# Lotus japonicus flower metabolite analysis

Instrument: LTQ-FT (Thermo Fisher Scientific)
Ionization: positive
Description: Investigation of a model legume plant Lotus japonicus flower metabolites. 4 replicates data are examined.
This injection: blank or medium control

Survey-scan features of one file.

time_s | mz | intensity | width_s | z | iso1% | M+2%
2886 | 256.175 | 1.1e4 | 19 | - | - | -
2887 | 249.206 | 4.6e4 | 4 | - | - | -
2887 | 217.105 | 9.9e3 | 5 | - | - | -
2887 | 240.180 | 4.1e3 | 28 | - | - | -
2888 | 294.264 | 4.9e4 | 16 | - | - | -
2889 | 262.135 | 2.5e4 | 5 | - | - | -
2889 | 207.159 | 4.9e3 | 4 | - | - | -
2890 | 249.206 | 4.3e4 | 3 | - | - | -
2890 | 229.141 | 8.8e3 | 6 | - | - | -
2892 | 239.149 | 8.6e3 | 5 | - | - | -
2892 | 393.209 | 4.0e3 | 5 | - | - | -
2893 | 345.232 | 1.4e4 | 3 | - | - | -
2896 | 207.159 | 8.1e3 | 9 | - | - | -
2896 | 224.186 | 6.9e3 | 9 | - | - | -
2896 | 229.141 | 6.8e3 | 4 | - | - | -
2897 | 266.233 | 5.5e4 | 12 | - | - | -
2898 | 295.267 | 2.1e4 | 3 | - | - | -
2898 | 261.131 | 2.4e4 | 5 | - | - | -
2898 | 217.105 | 8.6e3 | 6 | - | - | -
2900 | 252.218 | 1.6e4 | 3 | - | - | -
2900 | 256.175 | 1.0e4 | 10 | - | - | -
2900 | 345.231 | 4.2e3 | 10 | - | - | -
2901 | 301.207 | 1.8e4 | 3 | - | - | -
2901 | 432.280 | 9.7e3 | 13 | - | - | -
2902 | 283.176 | 3.5e4 | 3 | - | - | -
2902 | 327.200 | 1.2e4 | 8 | - | - | -
2902 | 294.264 | 4.6e4 | 8 | - | - | -
2902 | 305.157 | 2.5e4 | 6 | - | - | -
2902 | 239.149 | 6.7e3 | 6 | - | - | -
2903 | 250.209 | 7.0e3 | 25 | - | - | -
2903 | 224.185 | 5.8e3 | 10 | - | - | -
2904 | 301.204 | 1.9e4 | 6 | - | - | -
2904 | 261.131 | 2.5e4 | 7 | - | - | -
2907 | 249.206 | 4.7e4 | 11 | - | - | -
2907 | 240.181 | 4.4e3 | 13 | - | - | -
2909 | 300.202 | 2.3e4 | 33 | - | - | -
2909 | 272.191 | 1.2e4 | 13 | - | - | -
2909 | 229.141 | 6.9e3 | 14 | - | - | -
2909 | 239.149 | 6.1e3 | 11 | - | - | -
2909 | 207.159 | 4.5e3 | 4 | - | - | -
2909 | 393.209 | 3.6e3 | 4 | - | - | -
2909 | 324.208 | 2.0e4 | 3 | - | - | -
2910 | 217.105 | 8.8e3 | 11 | - | - | -
2910 | 285.210 | 3.0e3 | 5 | - | - | -
2912 | 224.185 | 5.1e3 | 4 | - | - | -
2912 | 392.288 | 2.7e3 | 4 | - | - | -
2913 | 349.182 | 3.9e4 | 3 | - | - | -
2915 | 229.141 | 7.4e3 | 8 | - | - | -
2916 | 267.236 | 1.0e4 | 50 | - | - | -
2916 | 239.149 | 7.3e3 | 6 | - | - | -
2918 | 266.233 | 5.5e4 | 10 | - | - | -
2919 | 294.264 | 4.5e4 | 4 | - | - | -
2922 | 301.207 | 2.7e4 | 5 | - | - | -
2922 | 305.157 | 2.5e4 | 24 | - | - | -
2922 | 217.105 | 9.5e3 | 8 | - | - | -
2922 | 224.186 | 6.6e3 | 11 | - | - | -
2923 | 532.417 | 6.0e3 | 5 | - | - | -
2924 | 272.191 | 1.4e4 | 28 | - | - | -
2925 | 239.149 | 7.2e3 | 11 | - | - | -
2925 | 207.159 | 4.9e3 | 5 | - | - | -
2926 | 327.203 | 1.3e4 | 2 | - | - | -
2926 | 249.206 | 4.4e4 | 13 | - | - | -
2927 | 217.105 | 9.7e3 | 5 | - | - | -
2928 | 250.209 | 4.4e4 | 3 | - | - | -
2928 | 349.183 | 1.3e4 | 59 | - | - | -
2928 | 252.217 | 7.2e3 | 7 | - | - | -
2931 | 328.232 | 4.2e4 | 4 | - | - | -
2931 | 324.208 | 1.5e4 | 2 | - | - | -
2931 | 229.141 | 7.7e3 | 17 | - | - | -
2931 | 224.186 | 6.4e3 | 7 | - | - | -
2932 | 249.206 | 4.3e4 | 9 | - | - | -
2932 | 217.105 | 8.7e3 | 7 | - | - | -
2933 | 300.202 | 2.1e4 | 11 | - | - | -
2934 | 252.217 | 7.2e3 | 7 | - | - | -
2934 | 239.149 | 6.3e3 | 12 | - | - | -
2934 | 306.160 | 3.6e3 | 4 | - | - | -
2934 | 345.231 | 2.6e3 | 8 | - | - | -
2934 | 284.208 | 6.2e4 | 3 | - | - | -
2935 | 261.131 | 2.5e4 | 14 | - | - | -
2935 | 250.209 | 8.2e3 | 17 | - | - | -
2935 | 393.209 | 4.6e3 | 30 | - | - | -
2936 | 294.264 | 4.3e4 | 23 | 1 | 17 | -
2936 | 256.175 | 1.2e4 | 34 | - | - | -
2937 | 267.236 | 1.0e4 | 9 | - | - | -
2937 | 224.186 | 6.7e3 | 4 | - | - | -
2937 | 324.207 | 3.4e3 | 7 | - | - | -
2939 | 301.204 | 2.0e4 | 6 | - | - | -
2939 | 266.232 | 5.8e4 | 3 | - | - | -
2939 | 207.159 | 5.1e3 | 5 | - | - | -
2939 | 635.246 | 1.8e3 | 4 | - | - | -
2940 | 249.206 | 4.4e4 | 4 | - | - | -
2941 | 432.280 | 1.0e4 | 7 | - | - | -
2941 | 327.201 | 3.6e3 | 15 | - | - | -
2942 | 217.105 | 8.7e3 | 8 | - | - | -
2942 | 345.231 | 3.5e3 | 13 | - | - | -
2943 | 266.232 | 5.6e4 | 5 | 1 | 13 | -
2943 | 249.206 | 4.6e4 | 3 | - | - | -
2944 | 261.131 | 2.4e4 | 4 | 1 | 18 | -
2945 | 224.186 | 7.7e3 | 14 | - | - | -
2947 | 372.259 | 1.8e4 | 3 | - | - | -
